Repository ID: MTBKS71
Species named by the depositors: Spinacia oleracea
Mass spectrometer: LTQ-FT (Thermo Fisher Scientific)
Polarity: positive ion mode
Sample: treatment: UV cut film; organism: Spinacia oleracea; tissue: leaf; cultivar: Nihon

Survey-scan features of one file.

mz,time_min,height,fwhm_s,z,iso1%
691.031,21.26,2.3e4,13,-,-
552.828,21.26,2.0e4,15,-,-
789.748,21.26,1.8e4,19,-,-
769.278,21.26,1.8e4,9,-,-
905.336,21.26,1.6e4,9,1,34
1105.635,21.26,1.4e4,14,-,-
394.881,21.26,1.3e4,17,-,-
921.371,21.26,1.3e4,21,-,-
368.557,21.26,9.7e3,17,-,-
708.273,21.30,2.5e4,6,-,-
593.245,21.30,1.5e4,8,-,-
308.001,21.30,1.3e4,10,-,-
610.142,21.30,7.8e3,8,-,-
958.445,21.33,1.7e4,15,2,114
743.115,21.33,1.4e4,19,-,-
266.233,21.33,8.5e3,54,-,-
639.297,21.33,8.2e3,12,3,88
236.184,21.36,2.5e4,15,-,-
552.841,21.36,1.6e4,38,-,-
614.250,21.39,1.9e4,14,-,-
425.254,21.39,1.2e4,19,-,-
460.692,21.39,1.0e4,17,-,-
743.300,21.39,9.6e3,17,-,-
803.206,21.39,9.1e3,8,-,-
493.192,21.43,2.7e4,10,-,-
743.206,21.43,1.1e4,23,-,-
471.150,21.43,8.7e3,8,-,-
1273.313,21.46,2.4e4,8,-,-
1009.285,21.46,2.0e4,8,-,-
308.001,21.46,1.1e4,14,-,-
368.560,21.46,8.6e3,8,-,-
614.285,21.52,2.0e4,28,-,-
552.859,21.52,1.7e4,22,-,-
460.717,21.52,1.2e4,24,-,-
394.904,21.52,1.1e4,14,-,-
656.220,21.52,1.0e4,10,-,-
591.172,21.52,1.0e4,8,-,-
312.125,21.52,8.4e3,8,-,-
425.093,21.55,3.1e4,10,-,-
666.262,21.55,3.0e4,8,-,-
631.225,21.55,2.8e4,8,-,-
787.195,21.55,1.9e4,8,-,-
1303.322,21.55,9.4e3,8,-,-
381.036,21.55,8.7e3,30,-,-
509.093,21.55,8.5e3,12,-,-
482.627,21.59,2.1e4,8,-,-
318.125,21.59,1.0e4,8,-,-
812.421,21.59,8.2e3,34,-,-
765.226,21.62,3.1e4,8,-,-
668.277,21.62,1.6e4,12,-,-
218.103,21.62,1.2e4,10,-,-
655.200,21.62,1.2e4,12,-,-
309.998,21.62,1.1e4,61,-,-
614.296,21.66,1.1e4,12,-,-
308.001,21.66,1.1e4,24,-,-
552.867,21.66,8.0e3,12,-,-
691.093,21.69,2.3e4,8,-,-
803.205,21.69,1.4e4,6,-,-
311.758,21.69,8.1e3,8,-,-
691.078,21.73,1.1e4,20,-,-
855.332,21.73,9.7e3,8,1,38
691.055,21.76,2.6e4,20,-,-
1009.283,21.76,1.2e4,8,-,-
975.394,21.76,1.0e4,8,-,-
507.172,21.80,2.9e4,10,-,-
1049.360,21.80,2.6e4,6,-,-
1133.460,21.80,2.5e4,8,-,-
541.280,21.80,1.4e4,14,-,-
584.220,21.80,1.1e4,8,-,-
1072.505,21.80,1.1e4,8,2,115
715.673,21.80,9.3e3,8,-,-
249.206,21.80,8.8e3,24,-,-
641.173,21.83,3.1e4,8,-,-
785.252,21.83,2.0e4,8,-,-
394.901,21.83,1.4e4,22,-,-
425.278,21.83,1.1e4,24,-,-
368.574,21.83,9.0e3,12,-,-
811.920,21.86,2.9e4,44,-,-
840.258,21.86,1.8e4,8,-,-
551.353,21.89,8.7e3,33,-,-
691.030,21.93,2.7e4,12,-,-
614.252,21.93,2.6e4,10,-,-
236.184,21.93,2.6e4,39,-,-
482.639,21.93,2.4e4,6,-,-
552.826,21.93,2.3e4,8,-,-
833.217,21.93,2.2e4,8,-,-
789.742,21.93,2.2e4,19,-,-
921.358,21.93,1.5e4,21,-,-
368.554,21.93,1.1e4,19,-,-
223.731,21.96,3.0e4,8,-,-
965.181,21.96,1.5e4,10,1,72
1136.976,21.99,2.6e4,6,-,-
394.882,21.99,1.6e4,17,-,-
460.695,21.99,1.4e4,19,-,-
266.233,21.99,1.0e4,37,-,-
368.570,21.99,9.6e3,31,-,-
671.145,21.99,9.0e3,9,-,-
336.092,22.02,2.9e4,7,-,-
614.277,22.02,2.5e4,40,-,-
224.067,22.02,2.3e4,7,-,-
